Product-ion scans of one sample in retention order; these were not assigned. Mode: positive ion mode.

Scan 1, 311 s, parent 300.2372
130.0691	1
145.0540	1
146.0606	1
158.0620	1
159.0691	18
160.0733	3
168.0818	2
172.0770	16
173.0847	2
184.0768	15
185.0843	9
186.0923	5
187.0934	1
198.0914	2
199.0986	1
200.1079	1
298.2194	39
300.2347	100

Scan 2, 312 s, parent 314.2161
130.0658	5
146.0607	8
159.0704	43
162.0572	10
172.0769	11
173.0819	7
174.0573	11
175.0648	34
176.0726	7
183.0683	7
184.0750	15
186.0878	22
187.0662	4
188.0762	17
189.0755	7
198.0938	17
202.0870	7
212.1147	7
226.1194	5
245.1044	4
298.2309	5
314.2151	100

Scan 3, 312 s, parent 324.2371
137.1437	3
158.0623	3
159.0677	28
160.0740	12
172.0774	53
173.0864	19
178.0245	4
183.0730	5
184.0768	33
185.0851	20
186.0865	9
190.0390	6
196.0770	5
198.0925	32
199.0999	26
200.1069	7
210.0905	9
212.0962	3
225.1095	4
227.1414	3
256.1704	4
324.2336	100

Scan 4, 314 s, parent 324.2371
144.0816	4
145.0473	4
146.0315	5
159.0689	34
160.0770	12
172.0759	63
173.0839	9
183.0629	6
184.0754	20
185.0855	16
186.0889	9
188.0788	4
197.0828	7
198.0933	23
199.0921	15
200.1182	5
210.0957	6
211.0928	5
225.1189	12
226.1173	5
251.7315	4
324.2339	100

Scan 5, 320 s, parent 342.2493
158.0576	15
159.0679	100
160.0661	23
171.0688	13
172.0760	24
173.0776	17
174.0496	12
183.0601	21
184.0782	38
186.0643	14
188.0718	13
196.0809	11
198.0928	20
200.1082	18
202.0856	11
210.1025	18
212.1039	19
214.0896	11
240.1271	12
244.1342	19
324.2257	17
340.2255	44

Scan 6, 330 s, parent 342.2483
118.0688	6
158.0618	4
159.0682	19
160.0750	8
172.0768	10
173.0806	5
174.0542	4
175.0597	10
180.0879	5
186.0894	7
188.0689	11
197.0912	4
200.1018	8
214.1239	6
216.0965	4
231.1188	4
242.1555	9
244.1391	5
258.1503	5
324.2311	8
325.2419	9
342.2434	100

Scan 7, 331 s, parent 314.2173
72.0812	5
130.0564	5
146.0542	17
147.0594	8
159.0665	21
168.0803	5
172.0786	7
173.0835	5
174.0491	9
175.0627	42
176.0668	11
186.0531	8
187.0569	7
188.0712	26
189.0792	8
190.0678	6
196.0724	4
199.0558	7
201.1295	5
228.0927	5
312.2041	17
314.2138	100

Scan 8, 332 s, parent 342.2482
109.1037	24
133.0539	17
146.0496	15
151.1513	15
158.0615	45
159.0729	100
172.0799	81
173.0845	20
174.0493	33
175.0683	26
176.0826	17
186.0977	51
188.0704	33
201.1116	17
228.1314	32
240.1365	16
244.1336	52
254.1538	18
312.2245	18
324.2322	50
325.3341	17
340.2526	43

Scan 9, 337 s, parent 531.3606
81.0627	9
83.0489	7
95.0852	13
96.0882	8
97.1093	7
99.0408	8
111.1169	13
112.1202	8
115.0754	9
127.0789	7
135.1184	58
137.1325	16
138.1379	11
153.1286	100
155.1394	9
161.1321	15
163.1460	38
171.1386	49
179.1429	32
181.1573	75
189.1463	11
199.1706	39

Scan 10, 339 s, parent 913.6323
171.1354	1
211.1336	4
229.1533	2
233.1264	1
239.1551	2
333.9761	4
334.9935	2
357.1911	8
367.6971	2
381.2591	2
385.2084	2
407.2737	3
409.2981	8
410.3030	2
411.2933	3
485.3927	1
553.3339	10
554.3304	4
555.3517	100
556.3525	24
557.3547	4
578.5209	2

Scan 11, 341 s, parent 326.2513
158.0542	5
168.0808	14
169.0905	7
172.0519	5
184.0705	10
185.0877	13
186.0910	8
187.1010	7
190.0419	5
197.0828	6
198.0862	16
201.1120	7
214.1338	5
221.0348	5
224.1062	8
227.1028	5
240.0975	6
255.1307	6
257.0790	5
291.1598	6
324.2205	5
326.2506	100

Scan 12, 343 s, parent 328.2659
92.0395	7
99.0251	5
145.0550	5
159.0666	33
168.0809	5
172.0712	14
173.0821	13
174.0498	6
184.0707	20
184.9971	6
185.0752	9
186.0798	6
198.0864	7
203.0966	7
214.1247	5
217.1291	4
251.0949	5
256.1602	5
312.3380	6
317.1893	10
326.2496	35
328.2657	100

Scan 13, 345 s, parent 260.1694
94.0561	9
146.0597	32
147.0686	33
148.0686	6
158.0702	5
159.0735	10
162.0557	11
173.0755	5
175.0634	100
176.0685	10
186.0669	4
188.0700	22
189.0768	5
190.0822	5
244.2337	6
258.1527	19

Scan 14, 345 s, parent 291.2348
134.0707	6
146.0623	10
147.0809	6
159.0654	10
161.0977	14
175.0647	28
176.0708	16
179.1096	7
182.0869	6
187.0661	6
188.0759	10
189.0992	10
202.0894	12
212.0682	9
255.1612	6
271.1869	6
288.1931	60
289.1988	100

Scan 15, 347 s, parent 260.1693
130.0639	11
132.0555	4
133.0541	4
146.0511	4
147.0676	6
148.0719	5
162.0569	5
172.0790	3
175.0635	45
176.0673	11
177.0730	5
186.0560	3
188.0695	14
201.0847	3
211.0945	3
230.1482	6
244.1733	4
245.1707	4
252.9463	3
258.1475	4
260.1666	100

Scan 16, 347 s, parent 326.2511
130.0639	6
144.0356	4
158.0540	5
159.0688	21
162.0455	3
168.0792	4
172.0728	16
174.0831	4
184.0771	27
185.0845	18
190.0330	5
198.0909	2
200.0917	4
213.1089	3
245.1109	5
256.1700	3
273.1265	3
284.2082	4
326.2479	100

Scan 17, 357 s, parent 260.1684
118.0620	4
125.0679	4
130.0639	8
133.0552	5
134.0632	5
146.0547	18
147.0642	15
159.0703	5
160.0717	5
161.0651	5
172.0705	5
175.0605	72
176.0661	10
186.0576	13
188.0695	26
189.0688	18
190.0768	3
202.0891	4
216.0967	4
236.9274	4
258.1509	8
260.1660	100

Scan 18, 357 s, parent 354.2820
135.1354	5
159.0652	6
160.0717	11
172.0754	22
173.0869	8
184.0703	8
185.0834	7
199.1010	7
257.1706	6
258.1528	10
311.1781	7
354.2812	100

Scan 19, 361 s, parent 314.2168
143.0043	13
146.0579	15
154.0565	18
159.0649	24
162.0532	11
172.0701	12
174.0490	11
175.0631	100
176.0679	17
186.0531	11
188.0755	26
189.0671	19
192.0676	14
199.0604	15
201.0751	9
240.0966	10
260.0606	9
261.0586	11
296.3369	17
312.1909	58

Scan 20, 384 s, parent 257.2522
146.0579	32
147.0654	39
175.0675	100
184.0791	30
186.0608	46
188.0700	34
189.0728	29
190.1210	19

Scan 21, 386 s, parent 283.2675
97.0655	8
121.1011	7
125.0681	6
132.0488	11
146.0622	14
147.0654	5
149.1365	7
155.0475	8
161.0491	8
163.1428	10
174.0495	5
175.0647	30
176.0736	7
186.0551	100
188.0730	16
192.0682	7
196.0760	8
199.1012	5
202.0827	13
204.7894	7
216.0969	6
247.2511	6

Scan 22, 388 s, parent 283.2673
95.0413	4
139.1060	4
146.0652	8
153.1246	13
160.0393	6
166.1605	5
171.0685	4
172.0787	4
174.0515	7
175.0626	29
183.0683	4
184.0788	4
186.0556	100
188.0726	7
199.0648	4
201.0770	5
202.0889	10
247.2407	5
258.1629	7

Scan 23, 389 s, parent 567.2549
95.0848	7
99.0471	8
207.0391	5
265.2467	14
284.2722	8
286.1884	11
294.0617	100
295.0709	10
309.3142	7
314.1986	6
322.0657	5
367.1834	9
377.1062	7
408.3249	8
470.9802	5
563.3384	7
565.1250	5
567.2532	7

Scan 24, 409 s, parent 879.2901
116.0545	7
117.0576	1
118.0483	3
128.1448	2
157.8779	1
172.1173	20
173.1239	2
208.0822	1
268.0231	2
286.0335	5
287.0372	2
288.0359	3
288.1917	1
471.1052	100
471.7314	1
472.1036	18
473.1000	34
474.1099	5
475.0920	3
475.4042	1
582.5782	1
609.7811	1

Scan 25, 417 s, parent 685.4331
168.0155	1
208.0322	1
260.1553	1
439.1836	1
533.4765	2
543.3414	1
582.4426	2
685.4269	100

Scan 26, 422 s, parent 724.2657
359.0550	3
399.0867	2
415.1108	2
417.1161	2
433.1208	1
493.1768	2
549.2157	1
627.1793	2
629.1694	2
667.2000	9
668.2162	1
669.1970	2
683.2341	52
684.2401	19
685.2297	20
685.4388	100
686.2449	3
686.4413	42
687.2509	2
687.4435	3
703.4410	3
721.3636	2

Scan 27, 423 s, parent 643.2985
260.1780	3
280.1326	5
321.1331	4
323.1810	3
511.2079	4
641.4171	4
643.3035	100

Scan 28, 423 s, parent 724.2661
226.9605	2
333.0384	3
349.0680	1
351.0641	1
399.0826	2
415.1051	2
417.1065	2
435.1237	1
439.2164	1
493.1679	2
551.3358	2
627.1660	2
664.4629	1
667.2043	4
683.2413	29
684.2431	10
685.2412	12
685.4449	100
686.2376	4
686.4456	36
687.4645	1
688.2755	1

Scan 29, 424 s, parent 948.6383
286.1854	100
287.1891	23
288.2008	58
289.2021	5

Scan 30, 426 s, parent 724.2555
383.1413	1
493.1565	1
551.3276	1
667.1996	2
669.2007	1
683.2370	14
684.2391	4
685.2321	8
685.4390	100
686.2290	1
686.4396	36
687.4389	2
687.7160	2
703.4405	1

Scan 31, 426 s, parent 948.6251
186.0596	1
286.1829	100
287.1846	15
288.1980	50
289.2036	6

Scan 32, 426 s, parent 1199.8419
537.3973	100
538.4009	31
539.3985	7
540.4005	1
577.3379	4
579.3384	1
685.4378	13
686.4444	7
687.4465	1

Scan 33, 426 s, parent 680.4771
383.1311	34
384.1275	10
439.1993	44
440.2065	10
447.2680	7
495.2668	84
495.7129	5
496.2774	35
497.2700	7
551.3318	100
552.3427	25
607.3825	40
608.3888	24
609.4462	8
644.2812	7
663.4750	19
664.4605	19

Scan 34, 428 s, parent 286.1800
119.0846	9
130.0664	6
131.0642	8
146.0649	23
147.0664	6
158.0890	8
175.0638	100
177.0677	9
184.0756	11
186.0573	65
187.0580	7
188.0701	20
189.0706	9
190.0716	6
200.0674	27
215.0901	5
240.1412	5

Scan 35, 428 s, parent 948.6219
284.1638	2
286.1820	100
287.1862	16
288.1975	46
289.2006	8

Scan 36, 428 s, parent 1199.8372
537.3961	100
538.3987	29
539.3983	7
685.4382	12
686.4387	5
687.4455	1

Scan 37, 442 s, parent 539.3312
156.1363	4
202.0888	3
209.0063	3
261.1721	3
287.1951	4
288.1928	4
298.3374	3
351.1661	2
395.2800	2
441.2226	9
442.2167	9
448.2970	2
451.3522	2
459.2268	2
496.8330	2
497.2744	100
498.2802	25
500.3095	3
515.2863	3
522.3713	2
537.3885	14
539.3261	14

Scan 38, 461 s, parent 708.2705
279.1141	6
299.0261	12
315.0573	4
317.0416	5
319.0304	4
333.0507	6
383.0857	8
415.1075	7
433.1203	5
435.1144	7
611.1732	4
635.1585	4
651.2083	17
652.2001	3
653.2042	8
667.2385	100
668.2466	36
668.7410	5
669.2357	45
670.2354	22
671.2062	5
685.2442	7

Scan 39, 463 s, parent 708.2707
260.1608	4
299.0286	15
317.0307	7
319.0375	5
321.1609	5
333.0621	11
383.0817	10
401.1023	4
415.1086	5
417.1133	5
433.1227	15
461.0771	6
479.0825	4
651.2147	18
652.2086	8
653.1966	5
667.2402	100
668.2448	36
669.2343	55
670.2418	13
685.2346	11
708.2762	4

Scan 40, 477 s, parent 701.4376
158.9645	4
164.9225	6
188.0874	6
226.9543	17
244.1479	8
258.1531	4
260.1683	15
291.2141	4
314.2105	11
323.1654	5
370.7470	7
384.9954	6
513.2497	4
699.4963	4
701.4316	100

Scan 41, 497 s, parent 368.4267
368.4214	100

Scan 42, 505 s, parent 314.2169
102.0900	41
147.0656	30
159.0656	34
174.0582	72
175.0586	100
186.0490	40
187.0546	26
188.0751	27
203.0875	37
212.1055	27
258.2251	23
296.1956	26
312.1843	29

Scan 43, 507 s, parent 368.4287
184.8930	5
368.4261	100

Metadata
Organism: Pseudomonas aeruginosa
Mass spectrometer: microTOF LC
Genotype: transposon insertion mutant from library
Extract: ethyl acetate/methanol
Strain: PA14
Study: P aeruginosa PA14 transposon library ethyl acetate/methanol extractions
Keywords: proteomics
Repository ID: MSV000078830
